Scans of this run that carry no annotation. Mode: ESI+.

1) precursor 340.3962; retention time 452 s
76.0404 87
79.0563 115
81.0707 92
95.0811 70
125.0939 71
137.0589 66
195.1708 66
200.0017 90
211.0812 83
247.2675 103
261.1072 71
337.2063 115
338.3429 211
340.3942 999

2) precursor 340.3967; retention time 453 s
88.1063 10
134.9969 71
170.1938 68
206.9667 51
229.7776 66
247.2396 21
299.1571 77
324.7530 59
325.1904 68
338.2155 35
338.3405 150
340.3946 999

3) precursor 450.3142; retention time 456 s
110.1092 538
121.0385 787
153.0709 615
175.1114 883
193.1363 576
260.3134 672
282.8653 653
313.2153 961
316.9748 999
319.7072 768
329.1644 807
336.3259 692
397.2480 596
413.1855 615

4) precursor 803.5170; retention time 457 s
146.0905 184
207.0322 208
321.3208 180
367.2434 160
385.2739 160
400.9319 177
425.2819 437
481.2746 166
733.7466 177
753.9847 260
756.4880 156
796.8749 170
800.9844 180
803.5112 999

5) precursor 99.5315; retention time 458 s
88.9390 999

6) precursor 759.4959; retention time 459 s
117.0892 294
243.9449 249
307.7453 299
406.3345 249
407.3414 477
427.2108 243
431.7860 259
581.3413 254
689.7024 269
730.0936 385
735.9846 259
742.3598 249
744.4042 279
759.4859 999

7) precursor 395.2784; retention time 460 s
109.1016 79
166.1622 130
178.1647 136
229.1806 76
264.2466 88
270.1439 74
307.1940 88
314.2088 90
343.2185 76
353.3251 88
368.1929 88
392.7464 118
393.2560 178
395.2778 999

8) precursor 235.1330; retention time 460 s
107.9682 199
122.0583 210
194.1301 34
210.9799 97
211.1070 131
229.9943 148
235.1291 999

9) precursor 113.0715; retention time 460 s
86.0587 254
97.0655 248
110.0134 237
113.0737 999

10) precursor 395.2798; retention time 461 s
139.0217 87
145.0107 68
158.9961 90
185.0202 96
195.1430 81
201.1452 68
270.0034 92
285.0779 89
301.2103 74
313.1592 66
334.3343 78
354.2267 79
371.4440 68
395.2765 999

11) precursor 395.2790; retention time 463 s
148.9117 154
171.0040 120
199.0211 105
245.0829 93
276.9860 107
290.1913 93
313.2062 142
321.3171 120
331.1778 90
343.2590 137
352.3089 120
352.8466 100
353.3026 90
395.2783 999

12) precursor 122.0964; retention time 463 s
80.9382 360
85.0729 377
107.0711 368
122.0952 999

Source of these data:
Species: Homo sapiens
Mass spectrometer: maXis
Sample: clinical group: healthy; extract: ethanol-water (1:1); material: hand skin swab; method: C18 reverse phase, ESI positive, maXis
Study: Trace detection of skin molecules on objects Volunteers 1-11 MS/MS Data
Repository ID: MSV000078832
